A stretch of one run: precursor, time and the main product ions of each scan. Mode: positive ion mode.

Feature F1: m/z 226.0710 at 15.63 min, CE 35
{209.0272, 100%} {180.0927, 39%} {208.0608, 12%} {210.0682, 10%} {181.0797, 5%}
{196.0528, 2%} {194.0756, 1%} {187.0695, 1%} {203.2588, 1%}

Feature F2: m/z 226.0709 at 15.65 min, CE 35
{209.0820, 100%} {180.0828, 40%} {210.1684, 9%} {181.1152, 4%} {196.0363, 1%}

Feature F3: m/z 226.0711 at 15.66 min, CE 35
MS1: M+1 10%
{209.1046, 100%} {180.1456, 41%} {210.1477, 11%} {196.1817, 1%}

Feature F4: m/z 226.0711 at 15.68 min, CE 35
{209.0712, 100%} {180.1169, 37%} {210.0475, 10%} {208.0555, 10%} {181.0445, 3%}

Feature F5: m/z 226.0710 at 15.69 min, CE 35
{209.1029, 100%} {180.1169, 43%} {210.1050, 11%} {181.2157, 3%}

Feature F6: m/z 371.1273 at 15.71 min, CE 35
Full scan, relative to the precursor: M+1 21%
{226.0709, 100%} {146.1295, 9%} {227.2080, 6%} {209.1873, 2%}

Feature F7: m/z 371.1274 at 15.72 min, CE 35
{226.0511, 100%} {146.1246, 11%} {227.1591, 6%} {209.1126, 1%}

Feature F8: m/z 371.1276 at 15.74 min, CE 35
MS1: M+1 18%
{226.0690, 100%} {146.1327, 9%} {227.1913, 5%} {209.0164, 1%}

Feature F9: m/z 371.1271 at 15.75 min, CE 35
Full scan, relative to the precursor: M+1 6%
{226.0757, 100%} {227.1720, 5%} {209.0317, 1%}

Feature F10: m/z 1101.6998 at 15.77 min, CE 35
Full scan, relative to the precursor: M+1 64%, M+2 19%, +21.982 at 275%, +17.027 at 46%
{665.2385, 100%} {1043.3710, 31%} {666.2777, 27%} {1083.5271, 26%} {647.3022, 19%}
{485.2936, 16%} {892.3375, 16%} {1084.5487, 12%} {486.2479, 11%} {1044.4510, 8%}

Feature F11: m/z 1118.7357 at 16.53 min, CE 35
{1101.4664, 100%} {1043.4221, 6%} {1099.4216, 6%} {1085.7329, 4%} {1071.9371, 4%}
{1103.5526, 4%} {1074.6481, 4%} {1007.7144, 2%} {1086.4501, 2%} {811.5256, 2%}

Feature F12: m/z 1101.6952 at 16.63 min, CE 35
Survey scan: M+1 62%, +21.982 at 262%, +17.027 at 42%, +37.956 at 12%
{665.2708, 100%} {1043.3927, 34%} {1083.6119, 26%} {666.3207, 25%} {647.3209, 24%}
{1084.7122, 14%} {485.2604, 12%} {892.3971, 12%} {486.2498, 11%} {607.4451, 10%}

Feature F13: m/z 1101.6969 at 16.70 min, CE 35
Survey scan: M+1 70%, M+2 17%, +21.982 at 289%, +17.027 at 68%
{665.2375, 100%} {1043.4159, 35%} {666.2505, 30%} {647.3492, 23%} {1083.5896, 20%}
{892.3563, 15%} {485.2813, 10%} {607.3029, 10%} {1084.5288, 10%} {486.2971, 8%}

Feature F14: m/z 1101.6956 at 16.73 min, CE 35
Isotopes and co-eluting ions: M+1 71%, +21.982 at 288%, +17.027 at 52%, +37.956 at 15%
{665.2714, 100%} {1043.4362, 32%} {666.3411, 29%} {1083.5536, 24%} {647.2531, 22%}
{892.3016, 18%} {1084.5864, 13%} {485.3000, 11%} {486.3521, 10%} {648.2705, 10%}

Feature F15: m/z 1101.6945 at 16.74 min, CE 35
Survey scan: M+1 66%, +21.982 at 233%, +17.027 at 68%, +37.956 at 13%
{665.3082, 100%} {1043.3903, 31%} {666.2644, 29%} {647.2643, 19%} {1083.5055, 19%}
{485.2253, 13%} {1084.6412, 13%} {892.5022, 12%} {891.7416, 10%} {1044.4878, 9%}

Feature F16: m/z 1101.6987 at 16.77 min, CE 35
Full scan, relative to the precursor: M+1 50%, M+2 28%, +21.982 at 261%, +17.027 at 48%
{665.2448, 100%} {1043.4030, 32%} {647.2094, 24%} {666.2249, 24%} {1083.6011, 20%}
{1084.6372, 16%} {607.2682, 12%} {485.2511, 11%} {892.2844, 10%} {1044.4745, 7%}

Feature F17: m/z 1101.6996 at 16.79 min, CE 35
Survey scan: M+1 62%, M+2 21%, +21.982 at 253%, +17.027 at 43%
{665.2232, 100%} {1043.3544, 32%} {666.2222, 25%} {1083.5757, 20%} {647.2835, 16%}
{485.3011, 14%} {1084.6625, 12%} {892.4010, 11%} {607.2643, 10%} {1044.4700, 10%}

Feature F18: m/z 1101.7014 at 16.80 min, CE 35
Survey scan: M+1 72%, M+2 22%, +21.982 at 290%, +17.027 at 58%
{665.2250, 100%} {1043.4346, 29%} {666.2802, 28%} {647.2850, 19%} {1083.5594, 19%}
{485.2426, 17%} {1084.6638, 11%} {486.1935, 11%} {892.3674, 10%} {607.2100, 10%}

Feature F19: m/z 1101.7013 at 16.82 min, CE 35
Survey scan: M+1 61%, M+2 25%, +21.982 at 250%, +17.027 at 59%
{665.2274, 100%} {1043.4497, 42%} {666.2826, 28%} {1083.5295, 23%} {647.3169, 19%}
{485.3200, 17%} {892.4275, 17%} {1084.5321, 13%} {486.3055, 11%} {607.3457, 8%}

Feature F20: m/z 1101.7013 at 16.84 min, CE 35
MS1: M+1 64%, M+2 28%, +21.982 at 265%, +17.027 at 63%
{665.2992, 100%} {1043.3483, 38%} {666.3274, 31%} {1083.5571, 25%} {647.2438, 25%}
{892.3812, 15%} {485.2113, 14%} {486.3149, 14%} {1084.6700, 13%} {1044.4293, 10%}

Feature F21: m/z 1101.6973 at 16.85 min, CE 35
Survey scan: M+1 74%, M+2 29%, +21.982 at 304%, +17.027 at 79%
{665.3088, 100%} {1043.4391, 38%} {666.3248, 30%} {1083.5515, 24%} {647.3047, 22%}
{1084.5852, 16%} {892.4987, 14%} {485.2462, 14%} {486.3371, 11%} {607.2500, 10%}

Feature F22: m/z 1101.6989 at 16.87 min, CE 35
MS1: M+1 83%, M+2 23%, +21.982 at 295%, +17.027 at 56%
{665.2611, 100%} {1043.4686, 32%} {666.2977, 27%} {1083.5669, 24%} {647.2031, 23%}
{486.2923, 14%} {892.2832, 12%} {1084.5204, 12%} {485.2266, 12%} {607.2825, 11%}

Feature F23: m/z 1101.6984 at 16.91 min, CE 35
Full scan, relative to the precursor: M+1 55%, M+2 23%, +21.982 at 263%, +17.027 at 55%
{665.2640, 100%} {1043.3906, 31%} {666.3866, 28%} {1083.5746, 23%} {647.2369, 18%}
{892.2434, 13%} {485.2589, 13%} {486.2653, 10%} {607.2650, 10%} {1084.5857, 10%}

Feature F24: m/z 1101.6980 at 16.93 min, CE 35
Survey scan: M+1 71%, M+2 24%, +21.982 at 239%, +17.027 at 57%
{665.2247, 100%} {666.2538, 35%} {1043.4211, 30%} {647.3242, 23%} {1083.5529, 21%}
{485.2422, 17%} {892.4938, 16%} {1044.4890, 13%} {1084.7059, 12%} {607.3379, 10%}

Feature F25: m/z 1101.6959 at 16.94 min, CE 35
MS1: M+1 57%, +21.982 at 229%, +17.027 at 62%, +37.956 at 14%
{665.1915, 100%} {1043.3912, 36%} {1083.5763, 25%} {647.2722, 24%} {666.3018, 22%}
{892.3226, 17%} {1084.6713, 14%} {485.2271, 13%} {486.2541, 10%} {607.3250, 9%}

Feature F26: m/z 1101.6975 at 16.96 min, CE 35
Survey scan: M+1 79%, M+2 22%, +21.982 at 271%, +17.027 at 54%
{665.2559, 100%} {1043.3773, 33%} {666.2673, 32%} {647.3325, 21%} {1083.5536, 20%}
{485.2856, 15%} {1084.6776, 14%} {892.2889, 14%} {1044.4520, 10%} {607.2276, 8%}

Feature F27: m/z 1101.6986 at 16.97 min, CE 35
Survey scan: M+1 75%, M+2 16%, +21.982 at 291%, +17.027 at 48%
{665.2491, 100%} {1043.4207, 31%} {1083.5568, 26%} {666.2624, 24%} {647.2299, 20%}
{892.3492, 14%} {485.2651, 11%} {607.3217, 10%} {1084.6007, 10%} {486.1926, 10%}

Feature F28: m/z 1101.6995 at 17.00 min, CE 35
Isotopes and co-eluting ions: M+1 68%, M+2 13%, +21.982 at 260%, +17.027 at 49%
{665.2904, 100%} {1043.3663, 41%} {666.2543, 31%} {647.2684, 21%} {1083.5813, 21%}
{1084.5833, 16%} {485.3242, 14%} {607.3676, 11%} {486.3783, 11%} {892.3969, 11%}

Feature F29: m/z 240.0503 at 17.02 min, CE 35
{124.0884, 100%} {125.1345, 5%}

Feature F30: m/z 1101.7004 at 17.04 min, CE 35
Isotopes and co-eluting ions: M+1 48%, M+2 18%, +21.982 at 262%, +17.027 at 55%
{665.2495, 100%} {1043.3745, 45%} {666.3434, 37%} {1083.6138, 23%} {647.3713, 22%}
{892.2893, 17%} {1084.5889, 14%} {485.2196, 13%} {1044.5045, 12%} {486.1851, 10%}

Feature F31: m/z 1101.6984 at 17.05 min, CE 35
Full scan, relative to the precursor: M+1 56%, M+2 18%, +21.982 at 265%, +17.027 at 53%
{665.2903, 100%} {666.3613, 35%} {1043.4397, 34%} {1083.5280, 24%} {647.2666, 22%}
{485.2226, 16%} {1084.7030, 13%} {607.2699, 11%} {892.5077, 11%} {486.1293, 11%}

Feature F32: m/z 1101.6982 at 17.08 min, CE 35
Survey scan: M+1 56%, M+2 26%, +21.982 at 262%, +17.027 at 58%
{665.2792, 100%} {1043.4094, 35%} {666.2678, 29%} {647.2635, 20%} {1083.5719, 19%}
{485.3187, 15%} {892.3972, 12%} {1084.6812, 11%} {607.3074, 9%} {486.3564, 9%}

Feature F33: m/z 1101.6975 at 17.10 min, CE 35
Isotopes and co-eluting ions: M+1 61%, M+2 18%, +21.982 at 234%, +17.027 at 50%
{665.2824, 100%} {1043.4270, 30%} {666.3082, 26%} {1083.6306, 24%} {647.2678, 21%}
{1084.6007, 14%} {485.2709, 12%} {892.3406, 12%} {607.2888, 9%} {486.3822, 9%}

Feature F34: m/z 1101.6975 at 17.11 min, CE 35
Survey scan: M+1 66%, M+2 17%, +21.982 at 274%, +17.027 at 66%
{665.2866, 100%} {666.3671, 32%} {1043.4470, 31%} {1083.6005, 24%} {647.3000, 22%}
{892.4135, 13%} {485.2054, 13%} {1084.6643, 11%} {486.2608, 11%} {1044.6393, 9%}

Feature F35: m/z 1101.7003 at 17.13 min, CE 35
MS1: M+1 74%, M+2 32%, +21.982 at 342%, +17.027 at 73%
{665.3055, 100%} {1043.4108, 35%} {666.2805, 23%} {647.2450, 19%} {1083.6510, 19%}
{485.2279, 12%} {892.4331, 12%} {1084.5687, 9%} {607.3011, 8%} {648.2206, 7%}

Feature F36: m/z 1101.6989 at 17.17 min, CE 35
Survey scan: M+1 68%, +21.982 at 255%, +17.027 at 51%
{665.2129, 100%} {1043.4011, 32%} {666.2520, 27%} {647.2477, 25%} {1083.5437, 20%}
{485.2493, 16%} {892.3450, 14%} {1084.6539, 14%} {607.3485, 10%} {486.2574, 9%}

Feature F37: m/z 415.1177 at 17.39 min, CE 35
{253.0683, 100%} {207.1592, 6%} {369.0213, 4%} {235.0850, 3%} {254.1745, 2%}
{397.1659, 2%}

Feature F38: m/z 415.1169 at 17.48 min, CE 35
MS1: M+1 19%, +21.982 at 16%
{253.0526, 100%} {207.0768, 6%} {234.9845, 3%} {254.0290, 2%} {397.1366, 1%}

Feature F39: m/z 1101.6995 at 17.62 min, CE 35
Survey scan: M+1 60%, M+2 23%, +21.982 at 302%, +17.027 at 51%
{665.2344, 100%} {1043.4254, 30%} {666.3330, 27%} {1083.6420, 25%} {647.1985, 17%}
{485.2811, 14%} {1084.6866, 13%} {892.3351, 13%} {607.3428, 12%} {486.3291, 8%}

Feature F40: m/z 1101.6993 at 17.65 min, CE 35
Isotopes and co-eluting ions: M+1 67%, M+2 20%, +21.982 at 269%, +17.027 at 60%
{665.2399, 100%} {1043.4327, 33%} {666.2689, 31%} {1083.5797, 20%} {647.2800, 18%}
{892.2477, 16%} {485.2938, 12%} {1084.6844, 12%} {1044.4758, 9%} {486.3340, 9%}

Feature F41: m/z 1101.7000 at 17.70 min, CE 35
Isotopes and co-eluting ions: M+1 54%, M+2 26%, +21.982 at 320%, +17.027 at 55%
{665.2646, 100%} {1043.4227, 33%} {666.3312, 28%} {1083.5500, 22%} {647.2961, 20%}
{892.3917, 13%} {1084.5403, 13%} {485.2753, 10%} {486.3297, 9%} {607.2542, 8%}

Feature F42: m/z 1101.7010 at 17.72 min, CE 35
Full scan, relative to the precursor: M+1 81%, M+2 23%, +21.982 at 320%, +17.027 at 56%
{665.2566, 100%} {1043.4581, 33%} {647.3320, 31%} {666.2872, 30%} {1083.5219, 24%}
{1084.6317, 15%} {892.3790, 12%} {1044.3846, 12%} {486.2427, 12%} {485.2399, 11%}

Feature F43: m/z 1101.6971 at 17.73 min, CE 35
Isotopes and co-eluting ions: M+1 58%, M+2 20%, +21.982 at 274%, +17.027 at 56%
{665.1985, 100%} {1043.3464, 33%} {666.2495, 29%} {1083.6101, 28%} {647.2667, 24%}
{485.2438, 17%} {486.2621, 13%} {892.3057, 12%} {1084.7070, 11%} {1044.4756, 10%}

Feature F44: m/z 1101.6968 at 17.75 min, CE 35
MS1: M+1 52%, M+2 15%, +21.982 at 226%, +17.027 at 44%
{665.2153, 100%} {1043.3693, 34%} {666.3087, 24%} {1083.5574, 24%} {647.3076, 18%}
{892.3127, 18%} {486.2953, 11%} {485.2861, 11%} {1084.5005, 9%} {607.2809, 8%}

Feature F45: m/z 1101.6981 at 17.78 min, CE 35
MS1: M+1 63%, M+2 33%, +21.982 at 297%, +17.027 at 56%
{665.2809, 100%} {1043.3943, 33%} {647.2794, 23%} {666.2655, 22%} {1083.5388, 19%}
{485.2638, 13%} {1084.5898, 12%} {892.3208, 10%} {648.3999, 9%} {486.2444, 8%}

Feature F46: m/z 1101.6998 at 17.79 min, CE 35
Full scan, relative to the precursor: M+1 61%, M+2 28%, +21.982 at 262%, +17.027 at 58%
{665.2858, 100%} {1043.3710, 40%} {666.3035, 28%} {647.2443, 25%} {1083.5354, 24%}
{485.2194, 16%} {892.2830, 14%} {1084.5162, 12%} {486.2080, 11%} {1044.5984, 9%}

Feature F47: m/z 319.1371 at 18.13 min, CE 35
{157.2032, 100%} {158.2010, 6%} {301.1548, 6%} {217.1893, 5%} {253.3150, 5%}
{185.0399, 4%} {291.1517, 3%} {276.9536, 3%} {319.1333, 3%} {229.2118, 3%}

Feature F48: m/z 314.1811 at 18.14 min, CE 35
{135.1427, 100%} {295.9731, 5%} {284.9785, 4%} {247.0395, 4%} {248.0609, 4%}
{286.0950, 4%} {295.3602, 3%} {271.9268, 3%} {271.1324, 3%} {249.1126, 2%}

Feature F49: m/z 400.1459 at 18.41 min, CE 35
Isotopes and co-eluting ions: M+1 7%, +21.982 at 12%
{238.0682, 100%} {367.0503, 23%} {170.1416, 7%} {188.1731, 3%} {156.1295, 2%}
{352.9927, 2%} {366.3606, 2%}

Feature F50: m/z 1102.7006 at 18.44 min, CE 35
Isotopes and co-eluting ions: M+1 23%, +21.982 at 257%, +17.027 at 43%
{665.3003, 100%} {666.2486, 36%} {1043.4039, 30%} {1083.5549, 23%} {647.2618, 20%}
{1044.5077, 19%} {892.2928, 15%} {1084.5476, 14%} {485.2599, 11%} {607.2861, 9%}

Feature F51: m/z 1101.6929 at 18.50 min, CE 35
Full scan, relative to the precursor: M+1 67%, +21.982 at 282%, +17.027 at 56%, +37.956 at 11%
{665.2783, 100%} {1043.3381, 32%} {666.2827, 28%} {1083.6844, 21%} {647.1661, 17%}
{892.3718, 12%} {607.2874, 11%} {1084.5922, 11%} {486.2329, 10%} {485.2361, 10%}

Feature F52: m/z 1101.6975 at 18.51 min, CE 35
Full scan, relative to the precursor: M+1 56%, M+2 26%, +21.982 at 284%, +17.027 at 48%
{665.2803, 100%} {1043.3580, 35%} {666.2621, 27%} {1083.5110, 19%} {647.3007, 17%}
{892.3929, 14%} {1084.5530, 13%} {485.2926, 12%} {607.2340, 10%} {486.2114, 9%}

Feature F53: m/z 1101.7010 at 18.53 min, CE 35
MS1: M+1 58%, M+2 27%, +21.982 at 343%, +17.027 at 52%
{665.2504, 100%} {1043.3668, 37%} {666.2589, 29%} {1083.6285, 20%} {647.2849, 20%}
{892.3810, 15%} {485.2867, 12%} {486.3800, 12%} {1084.5514, 10%} {1044.4388, 9%}

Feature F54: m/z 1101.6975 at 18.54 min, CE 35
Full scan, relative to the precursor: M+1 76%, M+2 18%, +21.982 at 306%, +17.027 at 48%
{665.2585, 100%} {1043.3866, 35%} {666.2968, 27%} {1083.5682, 22%} {647.2729, 22%}
{1084.6591, 12%} {485.2477, 12%} {486.3764, 11%} {892.3905, 11%} {607.2953, 8%}

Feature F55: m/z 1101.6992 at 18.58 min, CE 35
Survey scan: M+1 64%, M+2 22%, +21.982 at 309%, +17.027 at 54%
{665.2959, 100%} {1043.3815, 36%} {666.3778, 28%} {1083.5149, 23%} {647.2000, 22%}
{1084.5662, 13%} {892.3956, 12%} {607.3915, 11%} {485.2472, 10%} {486.2103, 9%}

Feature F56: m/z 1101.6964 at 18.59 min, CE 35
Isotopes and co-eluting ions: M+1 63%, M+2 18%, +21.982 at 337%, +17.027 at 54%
{665.2880, 100%} {1043.4022, 35%} {666.3137, 33%} {1083.5299, 29%} {647.2798, 21%}
{892.4584, 14%} {1084.6665, 13%} {485.1534, 13%} {486.1984, 13%} {607.3972, 10%}

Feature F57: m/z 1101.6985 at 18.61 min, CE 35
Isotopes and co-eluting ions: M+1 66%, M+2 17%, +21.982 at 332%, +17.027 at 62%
{665.2419, 100%} {1043.4766, 39%} {1083.5715, 27%} {647.2433, 25%} {666.2679, 23%}
{485.2019, 17%} {892.2987, 13%} {1084.6682, 11%} {648.3075, 10%} {486.1785, 8%}

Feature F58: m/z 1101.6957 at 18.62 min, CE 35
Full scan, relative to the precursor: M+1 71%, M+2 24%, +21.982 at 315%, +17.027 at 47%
{665.2944, 100%} {1043.3627, 32%} {647.3243, 26%} {666.3066, 25%} {1083.6179, 21%}
{485.2921, 15%} {1084.6614, 13%} {892.3873, 11%} {648.3207, 10%} {486.3420, 9%}

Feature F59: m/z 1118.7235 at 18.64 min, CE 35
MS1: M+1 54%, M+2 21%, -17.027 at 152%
{1101.4246, 100%} {1100.4006, 15%} {1098.7344, 11%} {1096.1885, 10%} {1002.7279, 8%}
{1074.8674, 8%} {1082.3304, 7%} {1094.4231, 7%} {1012.8784, 7%} {1076.0024, 6%}

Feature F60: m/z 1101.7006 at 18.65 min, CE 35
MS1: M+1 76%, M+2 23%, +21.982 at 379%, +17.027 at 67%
{665.2491, 100%} {1043.4313, 38%} {666.2720, 27%} {647.2345, 21%} {1083.5526, 21%}
{485.3533, 15%} {892.3923, 15%} {1084.5334, 13%} {1044.6180, 11%} {607.2843, 11%}

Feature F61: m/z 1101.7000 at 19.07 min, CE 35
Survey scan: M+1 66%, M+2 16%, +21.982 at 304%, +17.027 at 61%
{665.2447, 100%} {1043.4739, 33%} {666.2926, 24%} {647.2740, 24%} {1083.6232, 20%}
{485.2401, 14%} {1044.4944, 13%} {892.3784, 11%} {1084.6866, 11%} {607.2391, 8%}

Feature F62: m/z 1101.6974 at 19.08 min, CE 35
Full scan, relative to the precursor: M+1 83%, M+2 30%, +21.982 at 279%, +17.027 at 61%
{665.2283, 100%} {1043.3541, 29%} {666.3442, 27%} {647.2684, 22%} {1083.5226, 20%}
{892.3859, 18%} {485.3008, 12%} {1084.6237, 10%} {607.3368, 10%} {1044.5387, 10%}

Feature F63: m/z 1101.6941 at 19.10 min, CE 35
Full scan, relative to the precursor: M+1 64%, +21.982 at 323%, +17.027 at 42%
{665.2150, 100%} {1043.3782, 40%} {666.2913, 25%} {647.2615, 22%} {1083.5619, 20%}
{892.3322, 17%} {485.2365, 14%} {607.3402, 12%} {1084.7311, 12%} {486.2705, 11%}

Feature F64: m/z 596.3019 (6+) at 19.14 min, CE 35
{582.8507, 100%} {612.4081, 61%} {634.5440, 18%} {579.9869, 16%} {550.4917, 12%}
{660.5142, 11%} {584.0521, 9%} {585.9962, 7%} {608.6415, 7%} {663.7393, 7%}

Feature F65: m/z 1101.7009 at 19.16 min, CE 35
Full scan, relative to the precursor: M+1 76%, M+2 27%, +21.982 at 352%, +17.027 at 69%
{665.2387, 100%} {1043.3610, 29%} {666.2358, 25%} {1083.5070, 23%} {647.2988, 18%}
{892.3804, 13%} {485.2593, 12%} {1084.6887, 12%} {607.2620, 10%} {486.3241, 9%}

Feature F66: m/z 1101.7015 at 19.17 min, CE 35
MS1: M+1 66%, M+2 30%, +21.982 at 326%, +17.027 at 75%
{665.2955, 100%} {1043.4418, 34%} {1083.6530, 26%} {666.2961, 25%} {647.3404, 20%}
{892.3379, 13%} {485.2680, 12%} {1084.7360, 10%} {607.3490, 10%} {486.3111, 7%}

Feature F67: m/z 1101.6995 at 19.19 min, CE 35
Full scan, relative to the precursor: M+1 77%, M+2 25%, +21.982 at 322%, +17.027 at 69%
{665.2849, 100%} {1043.4244, 31%} {666.3524, 29%} {1083.6002, 19%} {647.2985, 18%}
{485.2236, 13%} {1084.6422, 13%} {892.4594, 13%} {486.2659, 11%} {1044.4338, 11%}

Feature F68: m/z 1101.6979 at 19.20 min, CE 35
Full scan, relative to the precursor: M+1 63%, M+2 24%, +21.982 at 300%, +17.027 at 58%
{665.2358, 100%} {1043.4231, 33%} {1083.6639, 23%} {666.2716, 22%} {647.2771, 21%}
{1084.7301, 11%} {892.3676, 10%} {486.2786, 10%} {485.2828, 10%} {1044.4946, 10%}

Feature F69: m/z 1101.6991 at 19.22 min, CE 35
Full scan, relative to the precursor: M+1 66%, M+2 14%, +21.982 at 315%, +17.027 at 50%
{665.2564, 100%} {1043.4067, 30%} {666.3515, 24%} {647.2963, 21%} {1083.4985, 21%}
{892.3435, 12%} {1084.6100, 12%} {485.3441, 11%} {607.3156, 9%} {486.3896, 8%}

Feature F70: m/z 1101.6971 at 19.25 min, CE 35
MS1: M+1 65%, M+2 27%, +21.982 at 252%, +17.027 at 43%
{665.2750, 100%} {1043.4105, 34%} {666.3206, 25%} {647.2531, 22%} {1083.5800, 19%}
{1084.4822, 17%} {892.3865, 16%} {485.2287, 11%} {607.2567, 9%} {486.3083, 8%}

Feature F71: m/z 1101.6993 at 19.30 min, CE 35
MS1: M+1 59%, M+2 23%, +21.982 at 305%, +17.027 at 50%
{665.2498, 100%} {1043.4656, 35%} {1083.5865, 23%} {666.3125, 23%} {647.2833, 21%}
{485.3131, 15%} {892.3329, 13%} {607.2518, 11%} {486.2012, 11%} {1084.5619, 10%}

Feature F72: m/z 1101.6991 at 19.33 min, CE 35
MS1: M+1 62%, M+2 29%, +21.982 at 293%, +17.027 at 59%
{665.2126, 100%} {1043.3013, 34%} {666.2445, 26%} {1083.5177, 21%} {647.3165, 21%}
{892.3420, 14%} {1084.5288, 14%} {485.3422, 12%} {607.2196, 10%} {1044.4133, 9%}

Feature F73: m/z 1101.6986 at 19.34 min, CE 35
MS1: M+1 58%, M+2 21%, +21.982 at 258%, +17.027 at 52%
{665.2216, 100%} {1043.4188, 27%} {666.3228, 25%} {1083.5940, 23%} {647.2702, 20%}
{485.4201, 14%} {892.4763, 10%} {1084.6431, 9%} {607.2792, 9%} {1044.4037, 8%}

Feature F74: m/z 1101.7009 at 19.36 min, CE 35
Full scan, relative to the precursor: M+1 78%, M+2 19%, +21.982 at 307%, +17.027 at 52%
{665.3040, 100%} {1043.3860, 39%} {666.3486, 26%} {1083.5704, 24%} {647.3052, 23%}
{1084.5804, 13%} {607.4182, 13%} {485.2440, 12%} {892.4386, 12%} {486.2155, 11%}

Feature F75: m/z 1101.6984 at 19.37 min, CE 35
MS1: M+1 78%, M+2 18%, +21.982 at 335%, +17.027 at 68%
{665.1923, 100%} {1043.3411, 37%} {666.2540, 31%} {1083.6044, 25%} {647.2407, 25%}
{892.2352, 16%} {485.2739, 13%} {1084.6658, 12%} {486.3014, 12%} {607.1766, 8%}

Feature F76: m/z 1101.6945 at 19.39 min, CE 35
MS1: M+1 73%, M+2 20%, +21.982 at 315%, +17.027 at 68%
{665.2463, 100%} {1043.4146, 40%} {666.2339, 31%} {1083.5709, 24%} {647.2557, 23%}
{485.2419, 17%} {1084.6833, 15%} {892.3250, 13%} {607.2699, 10%} {486.2523, 9%}

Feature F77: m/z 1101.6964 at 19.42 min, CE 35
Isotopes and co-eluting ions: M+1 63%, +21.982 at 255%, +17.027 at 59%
{665.2450, 100%} {1043.4241, 29%} {666.2942, 24%} {647.3272, 21%} {1083.5121, 19%}
{1084.5535, 13%} {485.2755, 13%} {486.2245, 11%} {892.4304, 10%} {1044.3860, 9%}

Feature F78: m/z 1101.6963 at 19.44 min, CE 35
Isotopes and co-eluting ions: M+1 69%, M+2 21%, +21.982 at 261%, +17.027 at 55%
{665.2317, 100%} {1043.4758, 38%} {666.2345, 31%} {647.3430, 25%} {1083.5217, 22%}
{892.3524, 15%} {485.2805, 13%} {1084.6241, 13%} {486.2844, 12%} {891.5245, 9%}

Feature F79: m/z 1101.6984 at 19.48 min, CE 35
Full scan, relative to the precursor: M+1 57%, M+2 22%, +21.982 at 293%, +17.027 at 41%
{665.2152, 100%} {1043.4454, 35%} {666.2771, 31%} {1083.6223, 26%} {647.3268, 20%}
{892.3524, 15%} {485.2695, 14%} {1084.5471, 11%} {607.2886, 11%} {486.2993, 8%}

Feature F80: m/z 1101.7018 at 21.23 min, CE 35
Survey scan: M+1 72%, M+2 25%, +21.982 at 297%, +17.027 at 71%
{665.2430, 100%} {1043.3674, 33%} {666.2487, 33%} {647.2103, 22%} {1083.6057, 21%}
{1084.6597, 14%} {485.1687, 13%} {1044.3950, 11%} {892.3408, 11%} {486.1980, 9%}

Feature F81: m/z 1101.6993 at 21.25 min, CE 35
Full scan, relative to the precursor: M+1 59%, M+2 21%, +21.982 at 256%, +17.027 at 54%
{665.3073, 100%} {1043.4268, 38%} {666.3036, 25%} {647.2750, 23%} {1083.6207, 15%}
{485.2844, 15%} {892.3419, 14%} {1084.6985, 13%} {607.3398, 10%} {648.3395, 9%}

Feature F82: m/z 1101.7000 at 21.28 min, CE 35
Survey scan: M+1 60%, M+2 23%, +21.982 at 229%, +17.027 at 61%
{665.2512, 100%} {1043.4374, 37%} {666.2437, 32%} {647.3080, 21%} {1083.5337, 21%}
{1084.6833, 15%} {892.2982, 14%} {485.3239, 12%} {1044.5563, 10%} {486.2508, 9%}

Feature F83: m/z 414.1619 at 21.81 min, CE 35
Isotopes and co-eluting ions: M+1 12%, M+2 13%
{252.0845, 100%} {381.0525, 28%} {184.2274, 6%}

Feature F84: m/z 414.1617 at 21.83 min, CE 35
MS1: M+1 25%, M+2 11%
{252.0977, 100%} {381.0746, 25%} {184.1508, 7%} {202.2444, 5%}

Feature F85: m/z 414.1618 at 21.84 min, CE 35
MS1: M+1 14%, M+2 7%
{252.0530, 100%} {380.9754, 26%} {184.1588, 6%} {202.1575, 4%}

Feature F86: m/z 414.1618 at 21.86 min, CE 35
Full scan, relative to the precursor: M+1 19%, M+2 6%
{252.0659, 100%} {381.0622, 26%} {184.1084, 6%} {202.2207, 5%}

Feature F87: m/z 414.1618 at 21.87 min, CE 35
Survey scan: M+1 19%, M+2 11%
{252.0768, 100%} {381.0365, 26%} {184.1017, 6%} {202.1671, 5%}

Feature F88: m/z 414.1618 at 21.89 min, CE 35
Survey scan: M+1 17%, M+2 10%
{252.0619, 100%} {381.0430, 24%} {184.1371, 7%} {202.1193, 5%} {138.1469, 1%}

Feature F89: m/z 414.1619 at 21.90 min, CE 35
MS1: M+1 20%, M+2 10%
{252.0476, 100%} {381.0609, 28%} {184.1191, 7%} {202.1630, 5%}

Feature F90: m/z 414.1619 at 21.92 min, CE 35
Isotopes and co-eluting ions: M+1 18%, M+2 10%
{252.0761, 100%} {381.0746, 27%} {184.1928, 7%}

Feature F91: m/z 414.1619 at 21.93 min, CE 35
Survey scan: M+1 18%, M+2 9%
{252.0453, 100%} {381.0970, 26%} {184.1547, 7%}

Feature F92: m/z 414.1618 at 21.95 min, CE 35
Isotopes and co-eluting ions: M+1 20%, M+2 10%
{252.0600, 100%} {381.0333, 27%} {184.1343, 7%} {202.1874, 5%}

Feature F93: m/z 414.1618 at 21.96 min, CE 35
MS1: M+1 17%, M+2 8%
{252.0607, 100%} {381.0196, 26%} {184.1433, 6%} {202.1671, 5%}

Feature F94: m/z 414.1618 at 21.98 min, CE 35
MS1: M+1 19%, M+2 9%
{252.0657, 100%} {381.0555, 28%} {184.1039, 6%} {202.1860, 5%}

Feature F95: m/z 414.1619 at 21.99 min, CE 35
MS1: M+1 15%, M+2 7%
{252.0729, 100%} {381.0380, 27%} {184.1322, 7%} {202.2571, 5%}

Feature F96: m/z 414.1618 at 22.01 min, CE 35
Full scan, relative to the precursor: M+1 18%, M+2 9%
{252.0358, 100%} {381.0457, 26%} {184.1934, 6%} {202.1901, 5%}

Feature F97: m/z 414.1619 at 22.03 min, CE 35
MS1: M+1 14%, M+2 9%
{252.1172, 100%} {381.0339, 24%} {184.1546, 7%} {202.2128, 5%} {134.1736, 1%}

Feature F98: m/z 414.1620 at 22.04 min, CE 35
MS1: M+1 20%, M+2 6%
{252.1654, 100%} {381.0024, 25%} {184.1513, 6%} {202.1531, 6%}

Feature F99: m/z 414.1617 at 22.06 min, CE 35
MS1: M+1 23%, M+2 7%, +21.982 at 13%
{252.0831, 100%} {381.0864, 26%} {184.1306, 7%} {202.1590, 4%}

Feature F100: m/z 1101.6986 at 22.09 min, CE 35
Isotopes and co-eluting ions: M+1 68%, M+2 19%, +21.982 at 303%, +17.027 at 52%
{665.2559, 100%} {1043.3899, 30%} {1083.4921, 27%} {666.3536, 26%} {647.2729, 18%}
{485.2505, 13%} {1084.5498, 11%} {486.2109, 11%} {892.2864, 11%} {607.3026, 9%}

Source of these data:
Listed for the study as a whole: Arabidopsis thaliana, blank sample
Acquired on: LTQ-FT (Thermo Fisher Scientific)
Sample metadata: organism: Arabidopsis thaliana; genotype: wild-type; tissue: leaf
Dataset: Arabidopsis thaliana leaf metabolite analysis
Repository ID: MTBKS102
